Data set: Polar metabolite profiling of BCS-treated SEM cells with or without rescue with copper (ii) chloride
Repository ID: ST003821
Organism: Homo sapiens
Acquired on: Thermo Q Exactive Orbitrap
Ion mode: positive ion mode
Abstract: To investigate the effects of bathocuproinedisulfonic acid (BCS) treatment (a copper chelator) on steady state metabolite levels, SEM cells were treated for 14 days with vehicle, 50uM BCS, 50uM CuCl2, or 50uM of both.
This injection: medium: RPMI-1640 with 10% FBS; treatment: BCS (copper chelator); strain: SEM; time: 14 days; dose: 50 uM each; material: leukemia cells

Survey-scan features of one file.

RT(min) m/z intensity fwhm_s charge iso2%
7.07 207.062 3.3e5 9 - -
7.07 559.996 2.9e5 13 - -
7.07 325.063 1.4e5 7 - -
7.07 189.123 1.2e5 53 - -
7.07 103.039 1.1e5 19 - -
7.07 174.112 1.0e5 37 - -
7.09 123.097 6.7e5 10 - -
7.09 297.134 2.0e5 213 - -
7.09 176.992 1.7e5 6 - -
7.09 155.045 1.5e5 12 - -
7.09 136.039 1.5e5 7 - -
7.09 166.072 1.1e5 13 - -
7.09 278.102 1.0e5 6 - -
7.09 128.107 8.8e4 9 - -
7.09 181.061 7.9e4 6 - -
7.12 160.133 3.9e5 13 - -
7.12 170.045 2.4e5 15 - -
7.12 76.088 1.5e5 7 - -
7.12 166.050 1.4e5 10 - -
7.12 117.091 1.3e5 146 - -
7.12 213.059 1.3e5 9 - -
7.12 836.906 1.3e5 24 - -
7.12 175.071 1.3e5 9 - -
7.12 206.139 1.1e5 6 - -
7.14 178.159 2.0e5 160 - -
7.14 461.206 1.4e5 40 - -
7.14 506.256 1.3e5 38 - -
7.14 254.108 1.1e5 140 - -
7.14 203.062 1.1e5 53 - -
7.14 238.128 1.1e5 6 - -
7.14 312.126 1.0e5 55 - -
7.14 159.113 1.0e5 58 - -
7.14 260.113 9.8e4 10 - -
7.14 228.232 9.2e4 68 - -
7.14 428.383 6.0e4 10 - -
7.17 176.092 4.6e5 10 - -
7.17 215.102 4.2e5 16 - -
7.17 161.056 4.1e5 10 - -
7.17 123.100 2.1e5 156 - -
7.17 247.088 1.3e5 13 - -
